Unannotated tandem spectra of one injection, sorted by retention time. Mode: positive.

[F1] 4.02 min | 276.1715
[
	175.0629=999
	274.1822=599
	159.0668=255
	202.0836=215
	172.0736=195
	188.0714=126
	189.0761=92
	186.0962=71
	190.0882=67
	148.0678=59
	176.0679=58
	273.1997=58
	163.0646=55
	185.0775=51
	132.0454=50
	160.0607=45
	216.1268=44
	187.0880=42
	161.0710=41
]

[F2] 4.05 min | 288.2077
[
	286.1827=999
	175.0644=576
	159.0692=488
	184.0751=343
	186.0661=243
	188.0728=226
	174.0564=187
	162.0570=182
	158.0598=173
	176.0691=158
	198.0981=126
	147.0710=116
	183.0670=112
	172.0732=109
	160.0782=98
	146.0614=91
	270.1872=76
	185.0833=69
	196.0750=68
	130.0679=64
	156.0815=63
	202.0863=56
	148.0725=51
	216.1172=50
	173.0815=46
	144.0468=45
	168.0836=44
	254.1444=44
	167.0770=41
]

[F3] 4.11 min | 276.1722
[
	175.0631=999
	274.1840=712
	159.0699=479
	188.0716=451
	146.0601=258
	162.0536=235
	147.0711=190
	202.0894=152
	172.0758=104
	178.0450=85
	273.2016=85
	160.0723=82
	130.0677=77
	186.0923=73
	176.0730=69
	174.0675=48
	84.0794=47
	132.0504=45
	190.0789=45
	133.0553=44
	189.0771=42
	218.1172=41
]

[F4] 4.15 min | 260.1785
[
	175.0646=999
	188.0717=215
	147.0693=207
	176.0686=128
	146.0615=104
	189.0773=56
]

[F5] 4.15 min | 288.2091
[
	286.1810=999
	159.0692=736
	175.0640=430
	184.0786=401
	198.0914=370
	186.0597=354
	160.0692=258
	172.0772=207
	188.0724=172
	212.1061=164
	146.0625=146
	176.0703=146
	183.0702=144
	162.0532=138
	158.0616=132
	202.0884=103
	270.1808=102
	199.0983=94
	226.1272=94
	185.0785=86
	189.0778=83
	174.0576=78
	144.0423=72
	130.0605=52
	147.0765=52
	163.0491=49
	227.1229=49
	200.0706=47
	201.0837=47
	174.1951=46
	187.0565=45
	115.0592=42
	161.0701=42
	224.1064=42
	120.0483=41
	156.0851=41
]

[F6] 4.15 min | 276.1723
[
	274.1822=999
	175.0643=861
	159.0689=223
	146.0633=162
	147.0682=148
	160.0756=142
	172.0732=140
	188.0733=138
	273.2038=130
	176.0655=100
	189.0793=90
	162.0497=86
	186.0908=82
	178.0493=75
	202.0932=68
	230.1646=65
	173.0856=60
	93.0744=50
	130.0638=50
	158.0600=48
	228.1561=44
	203.0980=43
	168.0751=42
	204.0893=41
]

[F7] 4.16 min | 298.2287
[
	159.0676=999
	172.0758=526
	146.0656=368
	158.0731=347
	224.1072=347
	162.1053=337
	185.0858=315
	184.0768=273
	228.1423=273
	156.0920=263
	222.1364=252
	160.0748=221
	210.0900=137
]

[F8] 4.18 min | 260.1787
[
	175.0645=999
	188.0721=223
	147.0688=203
	176.0683=159
	146.0612=105
	189.0780=54
]

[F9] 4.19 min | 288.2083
[
	286.1810=999
	159.0678=730
	175.0613=696
	198.0924=493
	184.0743=381
	162.0573=333
	186.0641=332
	160.0728=316
	158.0593=309
	188.0726=234
	172.0769=215
	199.0959=174
	147.0695=157
	185.0799=148
	183.0653=139
	174.0556=126
	212.1069=119
	146.0593=108
	200.0649=104
	130.0625=101
	145.0504=85
	226.1207=85
	201.0771=68
	156.0797=67
	189.0801=66
	241.1425=63
	187.0758=62
	163.0583=60
	173.0837=55
	228.1418=49
	255.1607=48
	202.0869=47
	144.0488=46
	176.0682=44
	171.0690=41
]

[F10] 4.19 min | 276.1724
[
	274.1808=999
	175.0633=874
	176.0654=145
	147.0663=117
	159.0706=98
	202.0849=92
	158.0658=70
	172.0767=65
	177.0695=58
	189.0752=58
	162.0581=57
	273.2035=53
	188.0706=52
]

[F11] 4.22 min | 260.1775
[
	175.0641=999
	147.0678=245
	188.0710=217
	176.0677=155
	146.0609=130
	159.0688=43
]

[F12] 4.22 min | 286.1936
[
	159.0682=999
	175.0626=897
	198.0914=758
	184.0752=700
	186.0605=517
	172.0758=388
	158.0605=346
	199.0947=285
	162.0556=282
	183.0687=219
	212.1100=204
	200.0774=180
	240.1411=163
	284.2073=142
	185.0848=141
	146.0616=135
	173.0791=123
	130.0682=116
	188.0714=116
	176.0699=110
	156.0757=102
	174.0565=99
	216.0974=95
	160.0725=88
	226.1271=82
	202.0846=73
	132.0471=66
	147.0729=63
	168.0805=59
	144.0468=52
	196.0766=50
	216.1817=49
	154.0674=48
	155.0738=48
	210.0896=47
	161.9911=43
]

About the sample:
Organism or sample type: Pseudomonas aeruginosa
MS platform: microTOF LC
Preparation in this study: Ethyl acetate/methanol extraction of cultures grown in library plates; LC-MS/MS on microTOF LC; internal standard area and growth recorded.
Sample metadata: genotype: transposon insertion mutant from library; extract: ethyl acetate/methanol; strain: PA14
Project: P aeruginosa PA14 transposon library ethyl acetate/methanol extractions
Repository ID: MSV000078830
